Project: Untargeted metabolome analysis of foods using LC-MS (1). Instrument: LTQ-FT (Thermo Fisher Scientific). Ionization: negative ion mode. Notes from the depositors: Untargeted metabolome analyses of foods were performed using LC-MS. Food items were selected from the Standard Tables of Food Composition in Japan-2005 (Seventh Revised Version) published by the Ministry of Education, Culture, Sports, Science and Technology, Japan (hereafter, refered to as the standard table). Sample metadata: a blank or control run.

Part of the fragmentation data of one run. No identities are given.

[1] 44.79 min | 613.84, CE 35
strong (>30%): 568.03 577.95 590.14 595.71 598.01
medium (5-30%): 306.42 335.91 355.97 469.87 471.11 471.89 533.22 552.22 567.05 571.10 576.88 583.57 586.70

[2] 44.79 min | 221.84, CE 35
strong (>30%): 203.73
medium (5-30%): 96.95 177.08 184.99 202.34 221.90
weak (<5%): 118.95 123.02 125.30 155.12 162.63 176.19 193.04

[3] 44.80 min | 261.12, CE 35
strong (>30%): 225.13 243.11
medium (5-30%): 214.90 217.11
weak (<5%): 155.16 172.90 184.88 188.91 199.05 201.21 203.06 220.89 223.87 227.25 231.08 241.15 246.36 257.12

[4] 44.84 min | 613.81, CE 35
strong (>30%): 467.91 495.75 497.28 517.25 567.62 570.90 583.53 591.08 595.66 596.75
medium (5-30%): 381.35 438.94 482.09 507.04 526.24 577.29 584.80

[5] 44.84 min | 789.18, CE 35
strong (>30%): 675.01 734.69 736.09 744.03 761.79 771.46
medium (5-30%): 543.18 701.73 727.29 731.73 747.95 751.32 766.87 770.62

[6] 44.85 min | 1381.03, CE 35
strong (>30%): 1254.84 1363.82
medium (5-30%): 1377.52

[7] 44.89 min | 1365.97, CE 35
strong (>30%): 1346.71
medium (5-30%): 1321.54

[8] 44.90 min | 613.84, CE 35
strong (>30%): 316.25 377.41 457.00 554.99 560.59 567.16 569.19 586.46 595.37 604.93
medium (5-30%): 525.65 529.32 539.32 542.87 550.90 554.32 590.43 592.39

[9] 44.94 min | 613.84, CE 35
strong (>30%): 567.30 567.96 595.36 596.49 604.88
medium (5-30%): 212.78 215.86 296.78 517.84 523.64 524.25 531.31 541.30 555.16 569.44 577.97 583.23 587.54

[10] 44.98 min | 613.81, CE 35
strong (>30%): 596.03 605.29
medium (5-30%): 272.18 293.06 356.05 378.19 385.40 468.73 501.91 528.06 552.04 561.89 567.83 572.41 581.48 585.77 588.99 594.71

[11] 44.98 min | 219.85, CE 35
strong (>30%): 201.08
medium (5-30%): 175.04 201.96
weak (<5%): 172.89 176.10 186.10 203.15 204.85

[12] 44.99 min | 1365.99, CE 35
strong (>30%): 1293.46 1319.44

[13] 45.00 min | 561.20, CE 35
strong (>30%): 515.10 537.51 542.96
medium (5-30%): 362.81 418.78 425.28 445.90 493.65 501.51 505.11 509.13 511.92 516.06 517.15 525.88 534.45 551.96 560.93

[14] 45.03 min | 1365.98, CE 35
strong (>30%): 475.94

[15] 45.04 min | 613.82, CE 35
strong (>30%): 413.06 428.07 460.03 466.71 469.05 512.34 526.12 567.05 567.92 569.70 595.57 596.39 605.91
medium (5-30%): 517.84 575.33 588.84

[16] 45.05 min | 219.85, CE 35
strong (>30%): 201.05 201.97
medium (5-30%): 174.92
weak (<5%): 172.67 174.07 175.89 202.99 219.95

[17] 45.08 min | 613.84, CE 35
strong (>30%): 428.44 467.03 518.01 548.85 557.68 567.89 568.96 569.94 585.43 590.25 596.08 604.17 613.80
medium (5-30%): 243.11 498.97 533.91 539.92 595.32

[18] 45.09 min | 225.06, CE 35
strong (>30%): 206.99
medium (5-30%): 208.99
weak (<5%): 180.93

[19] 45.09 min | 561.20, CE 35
strong (>30%): 514.63 518.29 542.42 543.08 552.19
medium (5-30%): 415.91 450.61 458.25 459.21 488.27 505.91 515.59 525.15 531.69 538.28 541.24 551.14 560.91

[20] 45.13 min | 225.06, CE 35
strong (>30%): 207.05
medium (5-30%): 209.00
weak (<5%): 179.10 181.02 204.85

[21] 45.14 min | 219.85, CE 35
strong (>30%): 201.07
medium (5-30%): 173.07 202.04
weak (<5%): 175.17 176.19 184.67 188.13 202.76 217.07 219.90

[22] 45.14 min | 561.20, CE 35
strong (>30%): 514.77 539.03 542.89
medium (5-30%): 298.02 313.38 357.49 400.87 471.19 475.74 489.12 497.08 515.57 524.90 541.04 543.84 546.89 552.64 558.00

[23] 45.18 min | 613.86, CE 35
strong (>30%): 515.32 541.34 567.63 568.96 570.41 581.91 595.29 595.99 604.33
medium (5-30%): 346.15 379.25 517.79 522.18 545.79 554.37 562.87 571.90 583.65

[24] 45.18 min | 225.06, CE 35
strong (>30%): 207.11
medium (5-30%): 209.01
weak (<5%): 179.04 180.96

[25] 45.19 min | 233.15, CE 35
strong (>30%): 215.11
medium (5-30%): 189.01 217.13 233.31
weak (<5%): 145.11 158.97 171.02 187.11 196.96 205.08

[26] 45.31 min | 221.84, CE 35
strong (>30%): 203.60
medium (5-30%): 185.86 193.30 204.42 206.16 221.90
weak (<5%): 83.13 123.12 177.08 179.29 180.18 183.93 205.06

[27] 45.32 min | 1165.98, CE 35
strong (>30%): 1006.08
medium (5-30%): 807.95 906.37 1039.68 1083.84 1118.86
weak (<5%): 599.96 1110.00

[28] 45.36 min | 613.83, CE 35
strong (>30%): 512.80 525.88 560.63 567.29 569.70 574.89 577.27 595.64 604.45
medium (5-30%): 294.69 461.07 471.28 481.74 523.88 568.12 587.94 589.06 593.02

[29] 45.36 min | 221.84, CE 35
strong (>30%): 203.26 204.02
medium (5-30%): 176.97 179.07 182.85 191.09 205.08
weak (<5%): 82.98 109.11 163.11 177.91 184.07 201.05 222.13

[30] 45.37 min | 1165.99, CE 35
strong (>30%): 1005.97
medium (5-30%): 905.97 1099.60 1146.01 1151.35
weak (<5%): 1066.57 1078.89 1094.08 1147.60

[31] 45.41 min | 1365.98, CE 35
strong (>30%): 1206.05 1348.22

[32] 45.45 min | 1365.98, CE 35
strong (>30%): 1205.86
medium (5-30%): 1286.37

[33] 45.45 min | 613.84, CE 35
strong (>30%): 204.74 567.66 571.52 595.34
medium (5-30%): 483.28 484.15 497.23 508.52 527.31 534.11 545.95 561.18 568.30 575.46 578.12 581.36 582.33 590.25

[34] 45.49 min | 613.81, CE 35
strong (>30%): 568.04 569.42 591.87 595.92
medium (5-30%): 458.21 479.17 508.58 534.31 545.38 548.45 549.64 563.19 577.36 581.77 586.50 591.22 596.66 604.80

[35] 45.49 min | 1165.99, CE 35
strong (>30%): 1005.77
medium (5-30%): 755.42 1147.63

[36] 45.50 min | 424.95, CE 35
strong (>30%): 261.16 301.07 378.74 387.93 389.12 397.19 407.06
medium (5-30%): 251.12 279.22 311.22 345.26 352.07 356.08 364.29 367.37 381.15 402.71 406.22

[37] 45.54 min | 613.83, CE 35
strong (>30%): 567.47 572.49 595.89
medium (5-30%): 445.17 467.07 487.92 521.88 524.78 527.67 528.40 541.45 547.85 569.32 570.09 591.07 593.19 593.97 604.31

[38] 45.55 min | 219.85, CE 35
strong (>30%): 201.07
medium (5-30%): 172.88 174.99 202.02
weak (<5%): 129.10 170.82 175.73 177.55 184.42 185.16 191.44 204.75

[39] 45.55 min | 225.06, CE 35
strong (>30%): 207.04
medium (5-30%): 209.06
weak (<5%): 163.16 166.90 180.92 189.10 205.31 207.89

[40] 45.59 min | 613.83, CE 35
strong (>30%): 568.15 581.24 595.80 598.72 604.67
medium (5-30%): 484.10 522.96 525.71 535.87 552.07 554.01 560.55 566.70 570.63 577.26 582.05 584.77 592.25

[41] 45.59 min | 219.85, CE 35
strong (>30%): 172.98 201.03
medium (5-30%): 176.04

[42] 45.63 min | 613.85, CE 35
strong (>30%): 525.89 567.69 581.28 593.85 595.25 604.32
medium (5-30%): 235.26 414.82 472.14 482.67 543.30 548.84 571.65 572.49 575.36 585.87 591.12 596.02

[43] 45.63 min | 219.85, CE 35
strong (>30%): 201.04 202.01
medium (5-30%): 173.00 175.07
weak (<5%): 135.15 156.23 176.06 178.07 183.16 203.12 205.06

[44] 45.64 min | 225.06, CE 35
strong (>30%): 207.12
medium (5-30%): 209.09
weak (<5%): 181.14

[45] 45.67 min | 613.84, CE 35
strong (>30%): 526.23 567.12 590.18 595.03 604.67 606.30
medium (5-30%): 357.14 484.36 530.03 540.43 567.92 569.28 570.15 570.93 582.87 586.00 596.02 599.79

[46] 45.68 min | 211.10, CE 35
strong (>30%): 167.14
medium (5-30%): 183.02 193.13
weak (<5%): 99.22 139.00 149.09 153.18 180.94

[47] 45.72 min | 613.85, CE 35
strong (>30%): 523.83 525.19 526.09 556.61 559.77 568.11 571.51 573.78 581.19 585.01 595.66 596.61
medium (5-30%): 495.38 517.33 569.45 577.83 590.57 614.14

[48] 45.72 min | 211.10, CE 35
strong (>30%): 166.97
medium (5-30%): 182.93 193.10
weak (<5%): 183.92 184.88

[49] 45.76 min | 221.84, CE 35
strong (>30%): 203.11 203.94
medium (5-30%): 150.91 161.12 176.91 178.03 221.67
weak (<5%): 111.06 112.76 149.01 150.11 152.72 159.10 174.72 185.09 186.11 193.07 206.26

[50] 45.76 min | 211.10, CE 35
strong (>30%): 167.13
medium (5-30%): 183.01 193.08
weak (<5%): 149.10 151.06 152.86 164.94 168.94

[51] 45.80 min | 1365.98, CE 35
strong (>30%): 659.71 1311.72

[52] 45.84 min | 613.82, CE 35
strong (>30%): 381.14 433.05 470.04 493.26 494.92 516.61 524.01 525.92 539.89 541.70 567.01 567.99 570.19 573.73 582.49 591.56 595.48
medium (5-30%): 372.07

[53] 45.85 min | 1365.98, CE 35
strong (>30%): 964.81 1105.97 1365.94
medium (5-30%): 924.12

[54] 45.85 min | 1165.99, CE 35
strong (>30%): 1005.82

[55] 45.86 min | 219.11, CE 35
strong (>30%): 201.00
medium (5-30%): 175.17 201.88
weak (<5%): 172.99 183.11

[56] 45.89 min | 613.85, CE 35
strong (>30%): 470.87 551.35 567.40 595.56
medium (5-30%): 354.17 359.24 375.10 448.98 453.97 500.05 516.79 553.32 568.00 569.90 581.07 590.91 594.03 613.95

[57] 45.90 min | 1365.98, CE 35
strong (>30%): 1205.77 1303.79

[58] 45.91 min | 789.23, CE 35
strong (>30%): 283.50 669.97 715.21 752.76 766.51 770.92 780.38
medium (5-30%): 418.44 700.80 701.71 702.59 713.98 716.20 725.30 757.30 759.68 765.54

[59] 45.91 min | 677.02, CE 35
strong (>30%): 230.00 506.90 522.97 588.71 589.97 622.67 630.92 633.70 640.40 655.36 658.93
medium (5-30%): 312.05 637.73 653.25 659.63 663.01 676.75

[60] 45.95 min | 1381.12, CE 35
strong (>30%): 871.59 1334.27 1351.74

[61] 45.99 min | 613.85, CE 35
strong (>30%): 467.95 500.34 535.27 550.69 567.60 585.83 595.38 604.75
medium (5-30%): 478.06 529.74 544.87 545.83 563.74 577.97 581.33 582.13 583.38 596.45

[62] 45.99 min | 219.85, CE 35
strong (>30%): 201.08 202.09
medium (5-30%): 174.93
weak (<5%): 108.80 172.92 176.04 184.92 203.03

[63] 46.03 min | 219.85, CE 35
strong (>30%): 201.07 201.95
medium (5-30%): 175.03 203.13
weak (<5%): 172.99 176.12 179.18 191.64 199.41 205.37 211.17 219.95

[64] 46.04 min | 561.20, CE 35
strong (>30%): 427.26 470.74 485.12 500.09 515.78 525.37 530.93 542.98 543.97 552.00
medium (5-30%): 389.58 433.33 471.56 488.24 497.27 499.01 504.87 524.57

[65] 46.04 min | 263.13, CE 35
strong (>30%): 219.12 245.11
medium (5-30%): 151.19 175.16 185.05 201.11 203.28 217.03 227.18
weak (<5%): 120.98 172.71 183.06 194.64 204.83 207.14 229.40 233.22 234.69

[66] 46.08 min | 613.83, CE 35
strong (>30%): 348.92 409.42 523.24 553.55 567.11 569.89 571.83 577.69 593.83 595.61 596.24 606.74
medium (5-30%): 390.28 539.83 545.44 557.05 568.00 574.71

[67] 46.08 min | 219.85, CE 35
strong (>30%): 201.09
medium (5-30%): 175.17 201.99
weak (<5%): 172.98 184.46 185.16 202.93 204.86

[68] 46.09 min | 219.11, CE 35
strong (>30%): 201.08
medium (5-30%): 174.98 201.85
weak (<5%): 172.96 191.14

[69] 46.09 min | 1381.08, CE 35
strong (>30%): 1268.80 1325.00

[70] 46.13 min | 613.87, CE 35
strong (>30%): 427.36 437.35 472.16 515.03 561.39 567.19 567.94 569.96 577.75 593.37 595.96 597.04 604.31 605.35
medium (5-30%): 494.14 517.71 550.26 587.02

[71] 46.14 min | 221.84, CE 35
strong (>30%): 203.10 203.92
medium (5-30%): 148.86 174.84 177.11 177.93 184.83 185.84
weak (<5%): 111.05 151.08 154.89 179.07 206.25

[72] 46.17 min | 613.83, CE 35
strong (>30%): 478.14 513.55 534.39 535.01 570.05 578.04 590.24 590.99 595.75
medium (5-30%): 371.47 466.53 524.69 542.50 544.71 551.32 557.15 567.92 585.45

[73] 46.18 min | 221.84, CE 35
strong (>30%): 203.18 203.96
medium (5-30%): 122.91 149.47 176.24 177.28 186.04 193.16 206.96
weak (<5%): 162.74 175.20 177.97 178.96 180.20 205.18

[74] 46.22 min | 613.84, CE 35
strong (>30%): 590.78 594.11 595.55
medium (5-30%): 416.08 439.12 505.48 523.37 560.16 567.04 567.80 568.98 576.00 577.35 581.87 585.99 587.52 594.91 596.25
